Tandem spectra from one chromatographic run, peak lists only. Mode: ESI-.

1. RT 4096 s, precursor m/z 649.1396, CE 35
606.3230 100 / 631.9418 17 / 618.5887 12 / 603.3886 9 / 627.4432 8 / 604.4461 8 / 310.8634 8 / 325.0280 7 / 547.3198 6 / 569.4595 6 / 449.1652 5 / 483.0372 5 / 469.3795 5 / 619.3260 5 / 562.5353 4 / 405.3591 4 / 465.4408 4 / 566.7027 3 / 313.8264 3 / 377.1425 3 / 466.2576 2 / 575.9550 2 / 421.2539 2 / 343.2031 2 / 520.3451 2 / 614.4156 2 / 254.9420 2 / 337.4097 2 / 478.9862 2 / 433.1908 2 / 545.5857 2 / 632.7856 1 / 335.1235 1 / 502.2728 1 / 613.3342 1 / 370.1498 1.

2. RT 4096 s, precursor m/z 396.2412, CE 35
336.3069 100 / 182.0268 15.

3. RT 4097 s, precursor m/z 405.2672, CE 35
359.2878 100 / 341.3466 23 / 387.4563 8 / 361.2690 8 / 373.2008 6 / 369.4492 4 / 333.1801 2 / 259.1123 2 / 345.2810 2 / 314.3449 2 / 389.4648 1 / 250.1820 1 / 184.9932 1 / 313.3294 1.

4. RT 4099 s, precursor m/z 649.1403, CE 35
606.2869 100 / 604.2293 64 / 605.5815 37 / 465.4467 22 / 473.3566 11 / 488.2598 11 / 510.4261 9 / 632.1617 9 / 587.9460 7 / 474.3799 6 / 484.4703 6 / 565.7513 6 / 516.3742 6 / 564.3953 5 / 590.4905 5 / 329.3684 5 / 313.3802 4 / 513.1483 4 / 624.1328 3 / 336.8562 3 / 550.2697 3 / 497.4490 3 / 613.1665 3 / 341.0846 3 / 592.6068 3 / 395.1724 2 / 346.3192 2 / 586.6147 2 / 241.0080 2 / 607.1425 2 / 468.3712 2 / 399.1365 1.

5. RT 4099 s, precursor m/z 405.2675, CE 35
359.3058 100 / 341.2725 30 / 387.4286 13 / 311.0474 4 / 361.2204 3 / 369.0580 3 / 190.1790 2 / 370.1886 2 / 203.1011 2 / 371.3096 2 / 218.8912 1 / 144.1020 1 / 373.1093 1 / 160.9814 1.

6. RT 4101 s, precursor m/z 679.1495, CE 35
635.3646 100 / 661.2990 8 / 633.6414 4 / 646.5103 3 / 597.3394 3 / 279.1164 3 / 508.9725 2 / 521.3962 2 / 305.2191 2 / 595.1129 2 / 538.3622 2 / 431.0267 1 / 574.3397 1 / 647.3312 1.

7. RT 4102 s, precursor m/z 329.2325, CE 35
311.3385 100 / 293.2987 29 / 309.3167 27 / 171.1188 20 / 201.1358 19 / 213.1482 14 / 291.3233 13 / 211.1133 9 / 285.2110 8 / 249.2764 7 / 229.2084 4 / 185.1645 4 / 165.1601 4 / 275.3218 3 / 197.0865 3 / 267.1119 3 / 313.2706 2 / 227.1350 2 / 157.1372 2 / 139.1473 2 / 151.1558 2 / 283.2258 2 / 193.0215 2 / 194.9609 2 / 301.2989 2 / 155.0904 1 / 183.1833 1 / 265.2134 1 / 125.0836 1 / 243.1100 1 / 127.0715 1.

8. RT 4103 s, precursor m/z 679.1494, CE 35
635.2990 100 / 647.4547 4 / 476.4982 3 / 655.3979 3 / 657.3270 2 / 633.4582 2 / 540.1954 2 / 425.1934 2 / 581.0364 2 / 618.4902 2 / 493.2782 2 / 661.5230 2 / 612.8761 2 / 529.4171 1 / 582.5104 1 / 632.7265 1 / 651.5049 1 / 605.0175 1.

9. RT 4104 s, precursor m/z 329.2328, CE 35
311.2617 100 / 293.2694 41 / 201.1607 28 / 309.3442 25 / 171.0975 21 / 213.1658 14 / 211.1092 10 / 291.3206 10 / 229.2877 4 / 275.2372 4 / 249.2029 4 / 197.0670 4 / 312.1567 3 / 283.2346 3 / 227.2776 3 / 199.1448 3 / 285.1768 3 / 113.0514 2 / 155.0283 2 / 137.1172 2 / 165.1180 2 / 125.1109 2 / 195.1746 2 / 127.1509 2 / 167.0949 2 / 169.1417 2 / 193.0351 2 / 267.2661 2 / 243.0800 2 / 255.3181 1 / 235.2496 1 / 286.0135 1 / 313.2929 1 / 157.1324 1 / 271.1927 1 / 185.1059 1.

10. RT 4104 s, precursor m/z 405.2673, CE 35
359.3316 100 / 341.3747 36 / 387.2754 18 / 377.4110 3 / 361.3759 3 / 315.2167 2 / 321.1579 2 / 345.1171 2 / 219.1896 2 / 373.0782 2 / 301.0547 2 / 317.1771 1 / 201.1664 1.

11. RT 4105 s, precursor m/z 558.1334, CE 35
514.2945 100 / 513.4239 16 / 509.4841 8 / 529.8734 8 / 470.7433 8 / 522.3943 5 / 256.0098 5 / 350.2515 5 / 261.8878 3 / 425.1653 3 / 472.3779 3 / 306.1468 2 / 483.2888 2 / 474.3096 2 / 305.1054 2 / 521.5167 2 / 445.4880 2 / 230.9553 2 / 511.7420 2 / 468.1000 2 / 542.0462 2 / 540.3013 1 / 371.3314 1 / 282.1954 1 / 539.2708 1.

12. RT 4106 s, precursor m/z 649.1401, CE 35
605.2733 100 / 631.4565 4 / 387.0367 2 / 565.2778 2 / 575.2114 2 / 564.2248 1 / 416.2650 1 / 465.3622 1 / 499.1389 1 / 299.3176 1 / 483.3419 1 / 539.5525 1 / 602.2139 1 / 364.6967 1 / 409.4133 1 / 561.5699 1 / 617.2973 1 / 573.3089 1 / 639.7639 1.

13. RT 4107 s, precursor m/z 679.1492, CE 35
635.3915 100 / 634.7468 9 / 661.5755 4 / 563.1270 3 / 607.3773 2 / 575.3257 2 / 632.8958 2 / 631.5358 2 / 618.3635 2 / 646.5003 2 / 560.7409 2 / 534.4719 2 / 629.6157 2 / 660.2830 1 / 515.9921 1 / 447.3657 1 / 466.2260 1 / 633.5101 1 / 594.9504 1.

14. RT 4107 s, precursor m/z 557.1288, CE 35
514.3185 100 / 513.5473 28 / 472.2445 4 / 311.3023 4 / 376.1359 4 / 471.2864 3 / 539.7207 3 / 527.4404 3 / 540.3518 2 / 511.8742 2 / 511.0823 2 / 495.3934 1 / 498.2800 1 / 548.8247 1.

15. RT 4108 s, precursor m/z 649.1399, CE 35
605.3467 100 / 603.1822 5 / 465.3036 5 / 611.4108 3 / 626.8134 3 / 589.3871 2 / 584.3989 2 / 505.0533 2 / 631.2220 2 / 306.9717 2 / 563.2867 2 / 552.8530 1 / 514.3903 1 / 587.2722 1 / 329.4000 1 / 497.3618 1 / 517.3418 1 / 461.2740 1 / 535.2897 1 / 470.7369 1 / 599.3672 1 / 415.2983 1 / 582.0222 1 / 419.1855 1.

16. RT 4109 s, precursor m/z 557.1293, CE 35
514.2798 100 / 540.2230 6 / 535.7665 4 / 470.1238 4 / 521.3162 4 / 402.0475 4 / 346.0452 3 / 490.1151 3 / 463.5237 2 / 391.9135 2 / 292.8213 2 / 499.2764 2 / 472.3663 2 / 350.2530 2 / 445.9530 2 / 199.0544 1 / 510.4993 1 / 458.2336 1 / 511.2637 1 / 327.3574 1 / 485.5286 1.

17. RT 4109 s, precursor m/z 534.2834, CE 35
474.3973 100 / 488.2106 12 / 475.6706 7 / 517.2805 6 / 490.7123 5 / 496.3202 3 / 255.1182 2 / 355.2775 2 / 365.2420 2 / 428.2759 2 / 458.0952 2 / 486.8611 2 / 506.2864 1 / 426.0333 1 / 445.3661 1 / 466.1233 1 / 500.6990 1 / 519.6574 1 / 394.4243 1.

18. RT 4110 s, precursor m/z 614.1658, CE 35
595.3662 100 / 569.2971 65 / 596.4174 34 / 429.3410 26 / 581.3743 18 / 585.5819 16 / 548.7905 16 / 582.5818 15 / 530.1378 13 / 534.5756 11 / 415.3864 10 / 434.0292 9 / 510.1404 9 / 570.3873 8 / 541.3748 7 / 577.1800 6 / 506.7107 6 / 447.4512 5 / 437.3685 5 / 471.2396 5 / 463.3846 5 / 432.4357 5 / 457.4632 5 / 476.3823 5 / 462.3322 5 / 238.0990 4 / 550.6257 4 / 428.3354 4 / 295.2634 4 / 537.3169 3 / 516.9099 3 / 591.8856 3 / 609.0790 3 / 259.3199 3 / 513.5324 3 / 474.1818 3.

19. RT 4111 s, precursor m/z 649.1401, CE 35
605.2913 100 / 630.6921 5 / 346.9094 4 / 415.3051 4 / 603.1323 4 / 465.2718 3 / 397.1432 3 / 311.2863 2 / 613.6785 1 / 595.0076 1 / 620.9223 1 / 250.0665 1 / 483.1986 1.

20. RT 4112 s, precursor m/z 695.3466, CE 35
649.2591 100 / 631.1663 40 / 651.2862 23 / 677.3864 20 / 605.4700 17 / 594.3281 11 / 663.3278 11 / 666.9919 11 / 397.3281 9 / 648.6533 8 / 633.2872 8 / 539.2151 6 / 557.1324 6 / 413.4384 6 / 416.9061 5 / 415.2559 5 / 634.9828 4 / 589.4203 4 / 613.1627 4 / 599.4619 3 / 433.3140 3 / 447.2821 3 / 607.5237 3 / 323.2058 3 / 561.2295 3 / 591.3900 2 / 659.7115 2 / 329.2595 2 / 503.4479 1 / 321.1484 1 / 269.0486 1 / 439.5122 1.

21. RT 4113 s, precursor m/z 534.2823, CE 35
474.3613 100 / 498.2610 5 / 497.3776 4 / 291.0294 4 / 475.4164 3 / 517.4201 3 / 447.4588 3 / 487.9730 2 / 448.5328 2 / 490.2504 2 / 249.1104 1 / 444.1144 1 / 429.8263 1 / 506.2018 1.

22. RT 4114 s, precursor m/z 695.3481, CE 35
649.3782 100 / 631.1993 13 / 651.3925 12 / 397.1805 12 / 677.4379 11 / 659.2840 10 / 635.0850 9 / 415.2448 7 / 637.2891 5 / 519.1766 4 / 522.8595 4 / 497.7374 3 / 665.5235 3 / 545.1114 3 / 663.4818 3 / 589.9627 3 / 594.6172 3 / 470.0690 3 / 666.5239 3 / 517.5917 3 / 280.1357 3 / 429.1965 2 / 633.2025 2 / 643.5466 2 / 249.2086 2 / 413.4111 2 / 678.0842 2 / 610.7681 2 / 441.3602 1 / 525.3621 1 / 676.2163 1.

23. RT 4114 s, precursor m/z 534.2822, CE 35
474.2949 100 / 498.1693 8 / 491.4317 6 / 449.7054 5 / 249.1848 4 / 516.3752 3 / 490.0494 3 / 241.9760 3 / 259.8238 2 / 193.9492 2 / 287.0537 2 / 329.1263 2 / 488.2281 2 / 413.4788 2 / 384.2328 1 / 489.0778 1 / 280.7250 1.

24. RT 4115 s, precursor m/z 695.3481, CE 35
650.3130 100 / 652.4534 11 / 631.9978 9 / 486.0574 7 / 621.8359 7 / 680.2826 7 / 612.0838 6 / 678.5365 6 / 649.4854 5 / 522.8495 5 / 563.3540 4 / 445.0435 4 / 620.4742 4 / 646.4775 4 / 462.1733 4 / 596.3610 4 / 597.0148 4 / 653.1754 3 / 490.5159 3 / 575.6027 3 / 384.4603 3 / 270.0021 3 / 600.3763 3 / 301.7097 3 / 361.9310 2 / 512.4224 2 / 624.5070 2 / 635.4614 2 / 615.7770 2 / 687.3270 2 / 640.5655 2 / 485.3591 2 / 391.0400 1 / 415.4331 1.

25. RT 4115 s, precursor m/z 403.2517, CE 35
357.2856 100 / 339.3428 67 / 385.3860 36 / 371.1727 16 / 217.1167 13 / 327.2546 8 / 288.7050 8 / 329.1882 7 / 359.3401 6 / 330.1613 4 / 306.9231 4 / 200.9447 4 / 328.1146 4 / 335.4073 3 / 292.9245 3 / 268.9142 3 / 362.9860 2 / 185.2376 2 / 270.1214 2 / 252.9202 2 / 247.0063 2 / 189.0702 2 / 386.2655 2 / 389.1656 2 / 271.0112 2 / 361.3325 2 / 157.0678 2 / 310.9811 2 / 277.1598 2 / 375.0162 1 / 187.1850 1 / 194.8806 1.

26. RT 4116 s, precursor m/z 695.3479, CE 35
649.1832 100 / 631.1886 9 / 397.1955 4 / 655.2686 4 / 685.9040 3 / 677.4429 3 / 651.1724 3 / 591.2476 3 / 635.6463 2 / 439.3566 2 / 663.2488 2 / 465.0796 2 / 605.9691 2 / 498.2036 2 / 676.6645 1 / 503.7172 1 / 349.2167 1 / 649.9442 1 / 365.4256 1 / 606.8818 1 / 583.3945 1 / 563.3820 1 / 672.0622 1.

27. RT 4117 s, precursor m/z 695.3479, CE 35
650.1297 100 / 397.4155 18 / 677.8677 11 / 653.0993 6 / 652.2206 5 / 557.4286 5 / 678.6423 5 / 593.1768 5 / 464.1192 4 / 296.1765 4 / 650.7711 3 / 467.5393 3 / 620.4228 3 / 610.6339 3 / 489.8138 2 / 528.4084 2 / 424.4645 2 / 605.7509 2 / 534.2829 2 / 510.6148 2 / 292.2822 1 / 454.0591 1.

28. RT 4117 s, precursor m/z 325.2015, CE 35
307.2898 100 / 289.3076 24 / 263.3005 13 / 281.2083 11 / 183.0297 10 / 249.3087 4 / 279.1400 4 / 271.1967 3 / 211.1696 3 / 171.1128 3 / 239.2166 3 / 163.0034 3 / 118.9371 2 / 235.1353 2 / 161.0016 2 / 172.8422 2 / 277.1100 2 / 237.1394 2 / 123.1245 1 / 181.0121 1 / 282.2455 1 / 260.9815 1 / 240.8305 1 / 185.2054 1 / 109.0868 1 / 253.1643 1 / 310.2398 1.

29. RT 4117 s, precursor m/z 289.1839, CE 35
271.2390 100 / 273.1030 3.

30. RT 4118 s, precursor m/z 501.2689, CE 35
207.1819 100 / 455.1988 45 / 454.5326 18 / 247.1644 18 / 229.2852 16 / 457.2719 13 / 437.2701 13 / 479.5435 12 / 473.3059 11 / 449.1575 10 / 483.4366 10 / 265.1955 10 / 301.1362 9 / 458.2916 8 / 447.7124 6 / 410.8431 5 / 465.2375 5 / 401.3150 4 / 395.9839 3 / 413.6852 3 / 381.2941 3 / 295.2374 2 / 357.0274 2 / 365.3539 2 / 285.2416 2 / 403.3793 2 / 441.4202 2 / 179.1157 1.

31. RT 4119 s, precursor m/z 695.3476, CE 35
650.3307 100 / 402.4147 8 / 398.1824 7 / 649.0844 4 / 397.2311 3 / 674.3582 3 / 679.1600 3 / 605.1496 2 / 415.1547 2 / 652.2590 2 / 411.2255 2 / 605.8254 2 / 288.1270 1 / 602.3774 1 / 635.3571 1 / 254.1355 1.

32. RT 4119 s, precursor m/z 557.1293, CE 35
513.1883 100 / 349.2826 3 / 511.0247 3 / 471.2236 2 / 444.8772 1 / 425.4327 1.

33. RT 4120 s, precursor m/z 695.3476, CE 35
650.8391 100 / 651.5126 90 / 679.3705 30 / 653.1465 24 / 547.2101 18 / 417.1721 18 / 628.9831 13 / 397.1965 11 / 618.2982 11 / 573.3304 10 / 665.2065 9 / 624.0787 9 / 653.8694 9 / 535.7022 8 / 680.2438 8 / 669.3265 7 / 649.1038 7 / 529.5011 6 / 611.5513 6 / 469.5088 6 / 654.7726 6 / 663.6993 6 / 564.3516 5 / 412.4279 5 / 263.3098 4 / 678.3299 4 / 399.2089 4 / 550.0098 4 / 554.7057 4 / 639.2972 4 / 646.1245 4 / 587.6772 3 / 398.1600 3 / 489.4467 3 / 448.1453 3 / 609.5610 3.

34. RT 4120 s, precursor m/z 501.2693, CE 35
455.1801 100 / 207.1382 94 / 437.1688 66 / 229.1734 46 / 247.0490 34 / 265.2264 15 / 367.2487 14 / 457.2873 11 / 248.0144 10 / 465.1936 10 / 293.2443 10 / 483.3676 9 / 456.0675 8 / 319.3077 8 / 479.3300 7 / 161.0594 7 / 175.1217 7 / 454.1549 6 / 459.1553 6 / 425.1545 6 / 351.1384 6 / 433.0160 5 / 411.3508 5 / 333.2526 4 / 203.1234 4 / 427.8090 4 / 224.2064 3 / 441.3262 3 / 339.1249 3 / 297.0663 3 / 355.4260 3 / 473.3314 2 / 273.0320 2 / 324.1608 2 / 474.0501 1 / 368.1982 1.

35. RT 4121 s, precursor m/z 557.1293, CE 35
513.2182 100 / 471.1489 8 / 538.7121 3 / 451.1732 2 / 510.6977 2 / 539.6714 1 / 163.0581 1.

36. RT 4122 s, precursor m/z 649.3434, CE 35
605.3209 100 / 397.1859 76 / 415.3576 22 / 287.2458 4 / 235.2103 4 / 612.9680 4 / 529.3898 3 / 564.8876 2 / 253.0514 2 / 572.4710 2 / 465.4851 2 / 387.1789 1 / 305.1876 1 / 595.6934 1 / 631.3874 1 / 627.2139 1.

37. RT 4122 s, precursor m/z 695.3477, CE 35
651.3391 100 / 653.4627 30 / 669.6144 17 / 650.3331 13 / 535.6462 11 / 679.2573 9 / 399.3740 9 / 649.4119 8 / 565.2410 8 / 397.0812 7 / 460.7711 7 / 646.8066 6 / 375.1373 6 / 613.4697 6 / 469.0997 5 / 652.3273 5 / 519.3593 5 / 659.4428 5 / 634.9465 5 / 630.9958 4 / 635.5909 4 / 398.2569 4 / 415.4062 4 / 516.3052 4 / 513.2166 4 / 633.4273 4 / 611.1725 3 / 612.7414 2 / 521.5229 2 / 475.1896 2.

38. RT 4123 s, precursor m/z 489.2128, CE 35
471.1524 100 / 443.3771 92 / 468.8742 48 / 314.3264 39 / 445.2403 36 / 381.1502 28 / 318.1349 22 / 458.1231 20 / 284.9786 18 / 336.2529 18 / 442.4392 16 / 364.4437 15 / 351.4250 14 / 401.0546 13 / 388.0718 13 / 433.2881 12 / 291.2152 12 / 355.1953 12 / 446.1062 12 / 466.8405 12 / 375.0376 11 / 275.1672 11 / 273.2233 11 / 432.2845 9 / 454.2265 7 / 393.4268 7 / 453.2276 7 / 174.0643 6 / 253.2656 6 / 383.2554 4 / 402.8478 3.

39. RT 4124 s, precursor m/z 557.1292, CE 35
513.1561 100 / 511.1440 5 / 471.2759 4 / 539.3779 3 / 513.7744 2 / 349.3167 2 / 339.7124 2 / 422.7063 1 / 495.0590 1 / 476.6641 1 / 496.5188 1.

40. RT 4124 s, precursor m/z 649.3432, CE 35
605.3143 100 / 397.2352 76 / 415.2029 30 / 305.2097 4 / 287.0394 4 / 595.3924 3 / 251.0756 3 / 235.1007 3 / 631.1052 3 / 379.2756 2 / 565.2777 2 / 559.6030 1 / 562.6989 1 / 606.4983 1 / 253.2320 1.

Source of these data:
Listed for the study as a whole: Petroselinum crispum, blank sample
Mass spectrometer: LTQ-FT (Thermo Fisher Scientific)
Run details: cultivar: Paramount; organism: Petroselinum crispum; treatment: cultivation shelf grown, 34S labeled
Dataset: LC-MS analysis of parsley
Accession: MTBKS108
